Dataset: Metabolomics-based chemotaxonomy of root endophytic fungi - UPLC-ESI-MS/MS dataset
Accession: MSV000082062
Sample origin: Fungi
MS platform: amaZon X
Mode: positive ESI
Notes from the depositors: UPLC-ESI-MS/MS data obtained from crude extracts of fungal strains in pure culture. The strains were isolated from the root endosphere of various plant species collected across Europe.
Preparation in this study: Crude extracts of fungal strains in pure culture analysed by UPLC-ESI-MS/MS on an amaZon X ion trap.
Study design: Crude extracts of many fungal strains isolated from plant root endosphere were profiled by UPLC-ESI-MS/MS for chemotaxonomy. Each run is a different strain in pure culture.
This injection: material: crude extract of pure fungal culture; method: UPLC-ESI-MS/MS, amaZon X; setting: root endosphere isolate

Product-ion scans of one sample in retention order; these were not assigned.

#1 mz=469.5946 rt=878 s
450.340 100%
328.397 58%
452.286 57%
440.147 50%
424.238 46%
461.763 37%
444.902 32%
410.229 31%
426.116 30%
283.115 30%
340.982 28%
344.751 28%
451.154 28%
453.305 25%
344.147 24%
449.869 23%
394.053 23%
313.334 23%
339.176 23%
323.154 22%
408.239 22%
356.148 21%

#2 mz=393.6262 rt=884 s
375.314 100%
377.265 70%
267.175 59%
249.181 53%
268.164 52%
269.110 39%
311.152 34%
199.049 34%
335.213 33%
323.230 30%
251.129 29%
309.137 29%
227.112 27%
376.214 26%
213.136 26%
293.048 24%
307.219 24%
310.130 23%
295.136 23%
159.181 21%
337.301 20%
183.101 19%

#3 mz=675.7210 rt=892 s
541.311 100%
419.182 64%
389.155 60%
657.416 27%
390.205 23%
542.282 23%
673.439 21%
658.409 16%
645.299 14%
671.485 14%
420.141 13%
285.079 12%
646.383 12%
377.218 6%
391.141 6%
563.174 5%
543.329 5%
336.127 4%
501.261 4%
481.180 4%
335.174 4%
421.152 4%

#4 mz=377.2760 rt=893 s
293.200 100%
251.149 56%
253.173 32%
294.188 28%
307.224 21%
283.257 18%
297.234 17%
249.172 17%
183.146 16%
252.219 15%
197.136 13%
211.207 10%
269.206 10%
213.149 9%
227.206 9%
335.258 9%
199.149 9%
279.133 9%
209.140 8%
223.107 8%
265.189 7%
185.139 7%

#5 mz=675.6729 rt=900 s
563.257 100%
336.145 60%
541.284 56%
321.251 54%
350.145 50%
640.277 49%
319.246 49%
657.450 40%
639.432 37%
376.323 35%
449.250 33%
463.245 30%
320.254 30%
549.333 29%
658.394 29%
376.086 27%
337.205 27%
564.323 24%
641.310 19%
656.459 18%
419.173 17%
632.999 16%

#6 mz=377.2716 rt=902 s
293.212 100%
251.193 37%
253.191 24%
294.192 23%
307.194 21%
283.272 18%
297.260 14%
183.130 13%
227.191 10%
269.204 10%
252.188 9%
335.224 9%
237.177 9%
279.223 8%
223.157 8%
213.172 7%
185.119 7%
209.167 7%
199.188 7%
197.139 7%
308.179 6%
311.261 6%

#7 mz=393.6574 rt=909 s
268.156 100%
269.181 36%
267.176 28%
335.320 13%
251.180 10%
199.050 8%
211.138 8%
375.370 7%
336.254 7%
270.158 5%
309.167 5%
283.211 4%
171.118 4%
215.072 3%
297.238 3%
281.205 3%
181.064 3%
249.222 3%
183.153 3%
213.099 2%
376.220 2%
224.126 2%

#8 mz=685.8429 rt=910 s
680.682 100%
644.741 75%
615.493 50%
558.647 49%
668.353 45%
641.336 43%
682.416 41%
667.341 32%
357.678 32%
640.221 32%
394.397 31%
683.357 31%
639.209 27%
389.212 26%
600.273 24%
405.240 23%
563.553 22%
423.303 22%
545.272 22%
549.365 19%
667.996 19%
321.356 19%

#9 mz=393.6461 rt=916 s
268.151 100%
269.179 36%
267.163 19%
335.239 12%
211.133 10%
251.169 9%
199.118 8%
375.290 8%
309.153 5%
270.236 5%
297.256 5%
227.130 5%
213.143 5%
253.145 4%
291.267 4%
265.231 4%
336.229 3%
283.232 3%
215.151 3%
249.200 3%
209.108 3%
323.252 3%

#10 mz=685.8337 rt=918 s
669.339 100%
640.172 96%
615.480 93%
683.444 71%
668.411 67%
526.283 52%
641.366 51%
586.054 50%
680.870 42%
573.298 40%
681.636 40%
680.373 35%
654.314 34%
667.964 33%
466.960 33%
515.353 32%
642.290 32%
269.321 30%
669.839 29%
429.024 28%
300.991 28%
359.116 28%

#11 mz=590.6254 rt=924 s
573.394 100%
255.243 78%
572.366 78%
334.164 57%
554.451 27%
543.263 24%
491.293 23%
336.347 22%
288.835 19%
531.120 18%
430.397 16%
215.180 16%
343.147 15%
450.241 14%
261.116 14%
245.179 14%
195.106 13%
517.342 12%
175.116 12%
213.140 12%
547.235 11%
316.091 11%

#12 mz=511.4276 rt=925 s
327.131 100%
283.125 75%
283.310 34%
410.158 29%
493.403 28%
328.211 25%
284.198 24%
492.223 22%
300.267 21%
297.024 19%
274.197 18%
370.282 18%
431.293 17%
495.133 17%
472.033 17%
465.297 17%
356.312 16%
441.272 15%
444.157 15%
490.797 13%
354.334 13%
467.554 13%

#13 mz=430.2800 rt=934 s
412.238 100%
413.216 20%
394.254 10%
411.294 8%
358.177 3%
393.290 3%
395.313 2%
214.062 2%

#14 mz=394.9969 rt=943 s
268.158 100%
269.129 35%
267.142 22%
335.245 19%
311.231 15%
375.349 15%
377.320 13%
251.180 11%
209.107 10%
173.157 10%
270.223 10%
325.270 9%
199.161 9%
271.066 8%
307.265 7%
181.013 7%
253.142 6%
293.188 6%
313.133 5%
249.072 5%
185.076 5%
309.259 5%

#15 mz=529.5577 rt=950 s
395.301 100%
483.133 42%
458.139 34%
396.287 26%
460.254 16%
245.047 10%
412.274 10%
349.111 9%
199.045 9%
181.184 9%
488.068 9%
342.115 8%
355.293 6%
394.887 6%
484.140 6%
459.025 6%
487.054 6%
512.234 6%
485.114 5%
359.168 5%
508.153 5%
521.397 5%

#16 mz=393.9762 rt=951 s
268.185 100%
269.150 66%
377.254 50%
267.182 35%
335.242 31%
375.288 25%
293.166 21%
311.288 18%
265.148 18%
251.089 16%
297.235 16%
211.102 15%
225.149 13%
349.284 12%
229.208 11%
239.149 11%
309.157 10%
249.146 10%
270.185 9%
283.238 9%
197.221 9%
209.156 9%

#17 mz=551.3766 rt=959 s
549.458 100%
533.326 43%
463.387 40%
507.249 30%
423.399 24%
465.144 21%
340.741 19%
325.142 17%
393.260 17%
386.116 17%
464.361 17%
425.052 16%
466.167 16%
343.229 14%
483.680 12%
324.318 12%
353.991 11%
300.209 11%
285.299 11%
535.136 11%
260.209 11%
483.209 10%

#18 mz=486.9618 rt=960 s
374.017 100%
394.291 52%
372.075 51%
484.932 51%
483.970 49%
305.126 44%
445.269 40%
483.114 40%
482.503 39%
483.508 38%
482.895 37%
485.130 36%
465.264 34%
467.175 33%
373.041 30%
485.383 30%
346.026 28%
446.067 28%
481.771 26%
341.920 24%
315.135 23%
469.387 23%

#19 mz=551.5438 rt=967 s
533.362 100%
465.287 90%
514.151 86%
535.475 83%
425.115 78%
511.360 77%
305.366 69%
379.173 65%
507.523 63%
542.027 61%
365.366 59%
478.212 58%
479.400 56%
450.366 53%
308.147 53%
519.281 52%
340.994 48%
480.147 48%
493.475 46%
467.116 46%
487.212 45%
424.116 45%

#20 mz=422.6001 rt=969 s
336.256 100%
337.339 66%
134.100 62%
195.068 47%
377.353 32%
296.238 29%
148.121 17%
170.060 14%
350.313 13%
338.262 12%
135.161 12%
377.031 10%
133.100 9%
405.259 8%
238.873 8%
162.141 7%
196.118 7%
406.365 7%
190.147 7%
406.123 7%
181.116 6%
298.206 6%

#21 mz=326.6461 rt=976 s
187.222 100%
280.990 54%
284.053 39%
184.236 35%
272.053 29%
307.272 15%
159.146 11%
298.119 11%
283.084 9%

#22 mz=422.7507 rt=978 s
336.244 100%
337.243 45%
134.114 38%
195.098 14%
322.218 11%
296.287 10%
148.083 8%
351.341 6%
350.151 6%
338.240 6%
350.302 4%
238.210 3%
407.194 3%
135.083 3%
170.137 3%
377.067 3%
297.214 2%

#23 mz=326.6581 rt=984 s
186.239 100%
184.211 5%
310.241 3%
255.990 2%
181.053 2%
279.053 2%

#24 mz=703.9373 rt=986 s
577.255 100%
350.192 61%
477.260 31%
341.301 19%
578.289 18%
563.505 17%
564.519 15%
313.377 13%
569.334 11%
351.107 10%
314.289 10%
369.147 9%
342.169 8%
419.016 8%
686.341 7%
667.803 6%
701.743 5%
380.196 5%
532.272 5%
685.333 5%
702.310 5%
232.292 5%

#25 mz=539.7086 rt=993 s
325.149 100%
326.128 22%
327.164 15%
299.166 7%
467.381 4%
521.225 4%
500.033 3%
468.500 3%
494.972 3%
428.155 3%
430.086 3%
518.781 3%
328.040 3%
221.124 3%
380.223 3%
472.059 3%
469.315 2%
263.038 2%
312.235 2%
538.075 2%
453.203 2%
522.994 2%

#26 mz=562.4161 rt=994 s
499.376 100%
500.370 30%
261.130 15%
481.433 8%
285.165 6%
239.176 6%
517.265 6%
243.196 6%
501.361 5%
303.182 4%
482.321 3%
436.390 3%
512.491 2%
518.537 2%
274.086 2%
517.781 2%
235.084 2%
161.088 2%
301.102 2%

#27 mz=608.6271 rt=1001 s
354.992 100%
544.369 54%
589.430 45%
437.115 43%
415.053 42%
450.178 40%
313.116 38%
563.274 37%
299.022 37%
474.237 34%
590.397 30%
592.522 28%
590.246 28%
574.615 26%
560.867 25%
552.182 24%
606.303 23%
315.055 21%
545.584 19%
561.215 19%
277.209 19%
268.802 19%

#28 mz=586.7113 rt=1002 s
530.345 100%
474.316 49%
531.313 32%
475.320 17%
532.357 3%
476.291 3%

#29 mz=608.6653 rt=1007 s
355.068 100%
327.136 51%
271.092 41%
547.525 39%
592.626 35%
591.330 28%
467.522 23%
590.451 22%
545.422 21%
460.272 20%
325.272 19%
561.011 18%
384.178 17%
547.272 17%
425.348 16%
529.270 16%
563.304 16%
591.519 16%
550.293 15%
331.054 14%
434.181 14%
508.959 14%

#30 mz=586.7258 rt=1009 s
530.352 100%
474.287 52%
531.305 25%
475.384 10%
532.282 5%
567.302 4%
543.260 3%
476.399 3%
550.120 2%
467.298 2%
415.209 2%

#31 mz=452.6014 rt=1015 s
312.370 100%
239.103 28%
313.352 22%
326.225 15%
327.180 8%
407.295 7%
248.257 7%
270.241 6%
408.128 6%
316.265 6%
244.185 5%
255.247 5%
191.115 5%
434.468 5%
366.182 4%
202.993 4%
407.038 4%
405.376 4%
433.375 4%
147.178 4%
257.043 4%
172.078 4%

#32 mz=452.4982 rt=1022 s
326.264 100%
239.113 98%
313.244 84%
283.123 67%
407.112 52%
268.241 50%
310.356 50%
184.150 43%
436.217 34%
353.428 33%
421.069 33%
327.332 32%
192.991 29%
357.303 29%
433.147 28%
241.022 28%
256.991 25%
153.111 25%
420.167 25%
393.159 25%
447.277 23%
394.248 22%

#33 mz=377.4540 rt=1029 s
293.204 100%
251.169 37%
253.099 31%
294.209 23%
297.235 20%
307.233 15%
283.184 14%
183.033 14%
213.128 14%
252.155 11%
279.147 11%
199.101 11%
195.125 11%
223.031 9%
171.155 8%
254.126 7%
211.205 7%
227.179 7%
225.133 6%
197.173 6%
241.166 6%
177.053 5%

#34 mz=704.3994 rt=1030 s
563.496 100%
577.248 70%
350.153 39%
564.564 31%
578.304 21%
368.148 12%
351.165 10%
477.281 9%
231.989 8%
685.621 7%
686.322 6%
672.517 6%
684.453 6%
641.304 6%
669.391 5%
646.211 5%
281.313 5%
250.121 5%
604.834 5%
466.248 4%
363.334 4%
232.185 4%

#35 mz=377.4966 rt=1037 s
293.180 100%
253.143 28%
159.060 19%
155.099 17%
197.135 17%
311.272 16%
269.309 15%
223.125 14%
251.070 14%
252.148 14%
284.147 13%
294.299 13%
283.201 11%
151.169 11%
294.079 10%
306.873 10%
333.245 10%
171.062 9%
308.963 8%
334.053 8%
227.190 8%
213.136 8%

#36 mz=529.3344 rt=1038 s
483.145 100%
458.115 96%
459.128 28%
455.105 18%
488.158 18%
341.018 17%
507.595 16%
483.924 14%
481.188 14%
489.142 14%
506.006 13%
487.126 13%
411.070 12%
506.950 12%
506.610 12%
509.656 11%
484.187 9%
291.157 9%
342.070 9%
439.102 9%
506.316 9%
460.144 9%

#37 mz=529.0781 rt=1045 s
483.166 100%
458.092 94%
486.127 47%
484.155 32%
459.133 18%
488.137 17%
455.228 16%
341.096 16%
456.135 13%
506.817 13%
412.067 12%
504.050 11%
481.133 11%
487.110 11%
508.074 10%
511.250 10%
507.331 10%
524.176 10%
439.189 9%
489.091 9%
460.118 9%
504.438 9%

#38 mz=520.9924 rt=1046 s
367.213 100%
503.266 38%
385.155 34%
368.143 28%
504.190 27%
159.108 20%
379.290 16%
201.095 14%
307.250 13%
475.426 12%
476.285 11%
338.225 11%
461.188 10%
392.839 10%
202.169 9%
518.400 9%
167.088 8%
349.117 8%
245.150 7%
489.274 7%
386.157 7%
365.152 7%

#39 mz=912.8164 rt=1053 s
841.372 100%
842.369 47%
869.406 39%
894.398 28%
870.387 22%
895.388 19%
679.284 15%
501.148 14%
868.474 12%
483.222 11%
697.238 10%
484.215 9%
840.456 7%
823.328 7%
744.315 6%
596.196 6%
839.466 5%
851.351 5%
745.267 5%
876.447 4%
877.358 4%
680.236 4%

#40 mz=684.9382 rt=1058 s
666.659 100%
667.605 55%
668.597 12%
648.657 10%
282.278 4%
649.583 3%
630.581 2%

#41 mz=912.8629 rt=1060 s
841.391 100%
842.346 52%
869.423 41%
894.401 33%
870.419 17%
895.408 14%
868.415 13%
839.428 12%
501.167 11%
823.429 11%
679.269 11%
697.246 10%
744.379 9%
483.166 9%
840.442 9%
484.164 6%
824.331 5%
485.223 5%
867.408 5%
706.353 5%
698.238 4%
851.404 4%

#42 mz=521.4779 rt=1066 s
367.173 100%
503.232 58%
385.201 44%
368.217 32%
504.191 24%
386.228 13%
369.195 12%
191.097 11%
504.968 10%
167.024 10%
289.244 10%
145.105 10%
337.129 10%
216.973 9%
518.945 8%
422.212 8%
201.001 7%
338.218 7%
203.135 7%
253.147 6%
377.335 6%
379.366 5%

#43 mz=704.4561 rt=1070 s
563.525 100%
564.444 37%
577.267 13%
684.625 8%
350.181 7%
578.229 4%
685.653 3%
685.367 3%
687.024 2%
351.133 2%

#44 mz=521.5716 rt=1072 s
367.166 100%
503.197 29%
368.202 28%
385.198 27%
504.113 20%
201.167 12%
159.165 9%
337.160 9%
215.142 7%
457.107 7%
462.866 6%
386.206 6%
452.209 6%
500.087 6%
203.117 5%
202.084 5%
484.897 5%
189.116 5%
497.397 5%
165.990 5%
148.115 5%
484.116 5%

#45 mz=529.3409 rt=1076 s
483.129 100%
458.120 58%
484.153 28%
459.085 17%
341.017 16%
412.149 10%
411.158 9%
455.185 8%
439.175 8%
342.095 6%
481.125 5%
469.162 5%
485.187 4%
482.083 4%
465.143 4%
323.065 4%
509.848 3%
457.041 3%
500.939 3%
456.121 3%
460.047 3%
505.147 3%

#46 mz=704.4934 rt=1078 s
563.491 100%
564.483 32%
577.252 20%
350.102 7%
578.287 6%
684.593 5%
698.120 4%
368.194 4%
561.736 3%
477.257 3%
601.022 3%
659.213 3%
686.161 3%
606.150 3%
671.117 3%
351.047 2%
681.470 2%
636.599 2%
632.106 2%
478.242 2%
232.057 2%

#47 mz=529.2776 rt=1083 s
483.138 100%
458.120 93%
484.123 29%
459.151 26%
341.055 19%
455.166 18%
412.117 15%
482.103 13%
439.203 10%
471.115 10%
457.046 7%
485.195 7%
411.146 5%
465.093 4%
497.077 4%
515.040 4%
330.146 4%
306.122 4%
512.446 3%
513.058 3%
460.092 3%
440.170 3%

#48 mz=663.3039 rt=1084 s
607.291 100%
551.285 82%
608.319 44%
647.350 17%
495.248 13%
552.181 13%
552.349 11%
496.182 11%
657.991 8%
646.152 8%
551.829 7%
616.891 7%
644.870 6%
648.423 6%
492.472 6%
643.646 6%
549.385 6%
641.757 5%
643.098 5%
522.811 5%
598.678 5%
628.130 5%

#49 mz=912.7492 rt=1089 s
841.367 100%
842.352 59%
869.400 49%
894.386 41%
895.398 23%
483.120 19%
501.213 18%
679.202 15%
697.197 15%
868.424 14%
870.308 13%
840.385 11%
823.349 10%
851.434 8%
484.152 7%
870.492 7%
744.301 7%
502.135 7%
609.162 7%
596.135 6%
698.156 6%
408.110 6%

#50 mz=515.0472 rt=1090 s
444.048 100%
469.165 84%
455.209 30%
456.213 21%
398.125 16%
474.120 15%
442.049 15%
441.067 14%
317.333 13%
467.091 13%
425.165 11%
470.162 10%
492.915 10%
327.015 10%
492.307 9%
454.830 9%
495.340 8%
491.884 8%
435.349 8%
444.991 8%
434.928 8%
415.318 7%

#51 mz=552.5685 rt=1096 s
361.884 100%
491.961 31%
492.575 19%
326.173 18%
523.250 17%
359.853 17%
506.345 17%
495.289 15%
491.422 15%
455.087 15%
490.985 14%
479.384 14%
509.971 13%
500.313 13%
523.615 11%
493.128 11%
362.975 10%
499.020 10%
472.463 9%
504.997 9%
496.261 9%
510.958 9%

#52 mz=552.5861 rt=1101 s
361.896 100%
523.457 60%
491.969 48%
455.223 48%
244.205 35%
522.506 34%
492.913 32%
326.173 31%
362.852 28%
498.503 28%
520.193 26%
550.712 26%
497.886 25%
473.725 24%
359.883 24%
474.447 23%
495.570 22%
453.248 22%
490.809 19%
507.164 18%
502.054 18%
325.163 18%

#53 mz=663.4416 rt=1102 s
607.324 100%
551.258 70%
608.262 46%
552.295 29%
495.380 13%
647.393 13%
500.554 8%
648.438 8%
642.052 7%
600.057 6%
564.866 6%
650.081 6%
552.613 5%
523.703 5%
646.158 5%
536.055 4%
606.496 4%
606.949 4%
618.001 4%
286.023 4%
480.179 4%
609.209 4%

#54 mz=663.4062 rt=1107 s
607.295 100%
551.271 48%
608.353 44%
552.258 28%
647.405 15%
495.260 14%
653.604 9%
646.131 8%
640.247 7%
334.054 7%
643.424 6%
550.211 6%
637.353 6%
573.346 6%
648.298 6%
644.230 6%
496.218 6%
451.985 5%
615.660 5%
621.053 5%
490.265 5%
639.713 4%

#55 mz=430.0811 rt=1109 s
412.262 100%
413.242 27%
394.231 14%
311.115 5%
213.998 4%
310.153 4%
401.424 4%
405.112 4%
316.167 3%
389.000 3%
395.058 3%
385.006 3%
384.155 3%
358.206 2%
411.217 2%
419.970 2%
267.147 2%
359.070 2%
355.784 2%
410.336 2%
402.283 2%
240.036 2%

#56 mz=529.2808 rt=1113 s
458.095 100%
483.131 94%
459.088 33%
484.150 26%
481.905 16%
454.941 14%
341.099 13%
508.035 13%
412.108 13%
439.109 12%
512.858 11%
495.273 9%
481.049 9%
500.981 9%
505.855 8%
491.826 7%
460.030 7%
426.175 6%
506.792 6%
494.209 6%
509.958 6%
410.928 5%

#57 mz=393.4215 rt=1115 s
268.128 100%
269.166 83%
251.143 66%
267.169 58%
376.209 47%
364.955 30%
375.261 27%
199.034 24%
323.028 22%
377.289 22%
371.056 21%
252.259 17%
155.073 17%
376.945 17%
351.199 16%
278.210 16%
291.084 16%
373.023 15%
335.227 15%
249.128 14%
370.037 12%
223.158 12%

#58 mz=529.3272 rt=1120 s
483.121 100%
458.087 91%
459.066 43%
465.193 26%
341.041 20%
483.877 16%
516.616 15%
484.132 14%
481.983 12%
485.122 12%
504.741 12%
506.361 12%
452.097 11%
439.238 11%
495.147 11%
526.709 10%
380.053 9%
310.903 9%
489.460 8%
503.399 8%
460.106 8%
376.153 8%

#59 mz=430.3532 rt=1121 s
412.263 100%
413.236 34%
310.107 24%
403.925 12%
311.160 8%
403.449 7%
414.278 7%
358.226 7%
333.894 7%
385.090 6%
384.264 6%
233.292 5%
406.864 5%
395.299 4%
394.239 4%
405.721 4%
404.211 4%
415.212 4%
359.087 4%
327.272 3%
422.333 3%
402.053 3%

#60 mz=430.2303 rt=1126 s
412.273 100%
413.196 20%
310.109 12%
394.239 11%
384.176 10%
340.199 9%
414.234 8%
406.044 6%
217.221 6%
403.206 6%
403.888 6%
402.175 5%
366.044 5%
214.105 4%
369.248 4%
299.979 4%
291.998 4%
414.804 4%
316.148 3%
395.243 3%
240.055 3%
385.068 3%
